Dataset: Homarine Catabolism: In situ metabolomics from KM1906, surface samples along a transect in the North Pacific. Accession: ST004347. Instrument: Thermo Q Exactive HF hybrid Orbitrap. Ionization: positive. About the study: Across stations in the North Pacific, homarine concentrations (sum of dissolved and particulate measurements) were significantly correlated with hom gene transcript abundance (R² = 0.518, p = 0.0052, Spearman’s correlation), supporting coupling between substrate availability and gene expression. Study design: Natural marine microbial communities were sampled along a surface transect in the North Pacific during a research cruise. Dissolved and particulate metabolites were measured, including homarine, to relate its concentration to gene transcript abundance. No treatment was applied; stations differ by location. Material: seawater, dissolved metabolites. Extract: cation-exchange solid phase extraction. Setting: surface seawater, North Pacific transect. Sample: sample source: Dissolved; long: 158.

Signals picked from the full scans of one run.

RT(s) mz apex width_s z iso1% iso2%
804 473.897 2.8e4 24 - - -
804 230.248 1.7e4 37 - - -
804 620.781 1.6e4 14 - - -
806 222.040 1.7e4 10 - - -
806 202.144 1.5e4 15 - - -
807 200.982 7.0e4 21 - - -
807 222.964 3.7e4 22 - - -
807 457.880 2.8e4 66 - - -
807 151.097 1.6e4 22 - - -
807 574.853 1.5e4 74 - - -
808 304.900 3.0e4 73 - - -
808 218.009 2.2e4 20 - - -
808 244.947 2.0e4 25 - - -
810 115.076 2.1e4 146 - - -
810 435.951 1.6e4 55 - - -
810 143.011 1.6e4 51 - - -
811 195.088 1.6e4 49 - - -
812 186.185 2.2e4 46 - - -
812 301.884 2.1e4 8 - - -
812 165.068 1.5e4 14 - - -
813 124.041 2.3e4 44 - - -
813 241.059 1.5e4 55 - - -
813 363.002 1.5e4 14 - - -
814 422.870 4.5e4 93 - - -
814 166.064 1.8e4 185 - - -
814 229.199 1.7e4 16 - - -
815 382.877 6.3e4 94 - - -
815 398.913 2.4e4 33 - - -
815 477.869 1.9e4 66 - - -
815 227.306 1.7e4 28 - - -
815 468.942 1.6e4 13 - - -
816 344.892 1.7e4 60 - - -
817 375.116 1.6e4 18 - - -
818 322.910 8.0e4 95 - - -
818 469.938 6.0e4 74 - - -
818 244.933 2.3e4 72 - - -
818 600.849 1.7e4 24 - - -
818 147.080 1.5e4 35 - - -
819 220.925 3.9e4 63 - - -
819 582.839 1.9e4 42 - - -
